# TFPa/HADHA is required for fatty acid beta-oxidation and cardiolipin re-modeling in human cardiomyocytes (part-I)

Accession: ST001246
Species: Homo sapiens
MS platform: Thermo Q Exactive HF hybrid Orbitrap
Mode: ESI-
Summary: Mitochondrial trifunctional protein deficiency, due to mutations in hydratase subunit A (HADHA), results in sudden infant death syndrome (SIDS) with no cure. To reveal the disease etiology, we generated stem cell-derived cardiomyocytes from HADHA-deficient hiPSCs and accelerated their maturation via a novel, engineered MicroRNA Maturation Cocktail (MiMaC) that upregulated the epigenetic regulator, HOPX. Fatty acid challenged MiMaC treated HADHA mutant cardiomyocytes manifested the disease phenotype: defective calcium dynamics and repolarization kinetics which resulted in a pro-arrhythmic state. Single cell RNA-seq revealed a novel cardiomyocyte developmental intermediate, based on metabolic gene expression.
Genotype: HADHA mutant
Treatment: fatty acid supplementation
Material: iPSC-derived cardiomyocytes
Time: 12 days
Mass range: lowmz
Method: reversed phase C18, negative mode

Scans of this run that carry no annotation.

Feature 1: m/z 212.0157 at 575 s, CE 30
(92.0493, 30)
(134.0268, 5)
(136.0427, 21)
(141.0004, 31)
(146.0965, 45)
(148.1122, 100)
(156.0116, 22)

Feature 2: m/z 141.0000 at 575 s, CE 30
(90.9770, 100)
(99.6132, 94)
(116.6875, 89)

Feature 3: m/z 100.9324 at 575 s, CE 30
(99.9246, 52)
(100.9324, 100)

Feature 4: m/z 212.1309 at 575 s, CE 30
(92.0492, 28)
(136.0429, 22)
(141.0005, 30)
(146.0966, 52)
(148.1122, 100)
(156.0114, 20)

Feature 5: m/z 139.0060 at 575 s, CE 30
(74.5873, 5)
(95.1550, 5)
(96.9590, 100)
(139.0061, 25)

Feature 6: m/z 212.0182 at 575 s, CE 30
(92.0493, 28)
(136.0426, 20)
(141.0005, 31)
(146.0965, 45)
(148.1122, 100)
(156.0114, 21)

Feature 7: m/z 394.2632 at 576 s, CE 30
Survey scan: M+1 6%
(82.0435, 58)
(112.0861, 61)
(188.7726, 60)
(220.7540, 100)
(256.2878, 59)
(326.1889, 71)

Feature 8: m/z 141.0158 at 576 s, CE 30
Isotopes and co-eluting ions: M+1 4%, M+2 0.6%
(74.7851, 88)
(82.2728, 100)
(91.4709, 81)
(117.4345, 90)

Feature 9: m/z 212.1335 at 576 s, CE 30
(92.0494, 30)
(134.0269, 7)
(136.0426, 23)
(141.0005, 33)
(146.0966, 52)
(148.1122, 100)
(156.0116, 21)
(212.1371, 7)

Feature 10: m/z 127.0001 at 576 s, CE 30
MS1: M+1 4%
(91.0691, 100)

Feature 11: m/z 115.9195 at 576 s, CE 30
(89.0135, 9)
(99.9247, 22)
(101.1365, 3)
(115.9195, 100)

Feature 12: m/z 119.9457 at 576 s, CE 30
(120.0188, 13)
(120.0556, 100)

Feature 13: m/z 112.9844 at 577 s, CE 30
(84.7271, 100)

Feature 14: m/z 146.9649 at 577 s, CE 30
(76.6786, 98)
(80.0456, 100)

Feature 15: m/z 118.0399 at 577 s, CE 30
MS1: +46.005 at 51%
(91.0292, 29)
(100.9250, 69)
(118.0401, 100)

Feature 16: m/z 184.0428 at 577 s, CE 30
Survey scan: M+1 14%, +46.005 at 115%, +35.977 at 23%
(76.9686, 5)
(78.9845, 1)
(94.9792, 3)
(164.0159, 1)
(166.0320, 12)
(182.0271, 1)
(184.0428, 100)

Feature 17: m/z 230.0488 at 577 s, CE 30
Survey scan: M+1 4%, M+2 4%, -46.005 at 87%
(81.4246, 43)
(94.8653, 39)
(107.2125, 43)
(107.6781, 43)
(136.4553, 43)
(184.0424, 100)
(211.6098, 48)
(217.6037, 92)
(217.6247, 52)

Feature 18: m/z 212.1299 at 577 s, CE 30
(92.0494, 29)
(134.0269, 5)
(136.0430, 18)
(141.0004, 31)
(146.0965, 46)
(148.1122, 100)
(156.0114, 18)

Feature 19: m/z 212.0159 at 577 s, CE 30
(92.0493, 29)
(136.0426, 21)
(141.0004, 31)
(146.0966, 45)
(148.1122, 100)
(156.0116, 19)

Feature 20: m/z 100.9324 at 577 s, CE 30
(99.9246, 54)
(100.9324, 100)

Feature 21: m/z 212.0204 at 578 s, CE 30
(92.0494, 33)
(136.0426, 22)
(141.0004, 29)
(146.0964, 44)
(148.1122, 100)
(156.0117, 21)

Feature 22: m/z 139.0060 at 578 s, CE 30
(80.4147, 5)
(94.3168, 5)
(96.9587, 100)
(115.0959, 5)
(139.0057, 34)

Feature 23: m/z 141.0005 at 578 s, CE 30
(72.3263, 84)
(96.0753, 79)
(103.1511, 100)

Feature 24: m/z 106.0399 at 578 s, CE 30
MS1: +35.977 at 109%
(71.1751, 3)
(78.0804, 3)
(87.8288, 5)
(94.4783, 4)
(101.0305, 3)
(102.6842, 3)
(106.0398, 100)

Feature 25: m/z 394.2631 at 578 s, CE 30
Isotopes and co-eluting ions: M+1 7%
(77.9016, 65)
(83.8893, 71)
(220.7664, 100)
(250.0168, 81)
(289.3262, 67)
(342.3838, 77)

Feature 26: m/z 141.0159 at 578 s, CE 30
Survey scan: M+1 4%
(104.2105, 81)
(108.9279, 85)
(141.0197, 100)

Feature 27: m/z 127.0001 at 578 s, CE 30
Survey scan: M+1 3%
(92.4723, 100)
(92.9134, 84)

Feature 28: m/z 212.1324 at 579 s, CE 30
(92.0494, 29)
(134.0263, 7)
(136.0426, 22)
(141.0005, 33)
(146.0965, 44)
(148.1122, 100)
(156.0115, 21)

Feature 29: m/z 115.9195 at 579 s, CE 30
(78.9562, 3)
(89.0131, 15)
(99.9246, 25)
(115.9195, 100)

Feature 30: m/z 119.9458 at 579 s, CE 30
(70.4365, 100)
(77.6476, 84)
(78.9307, 96)
(95.3771, 96)
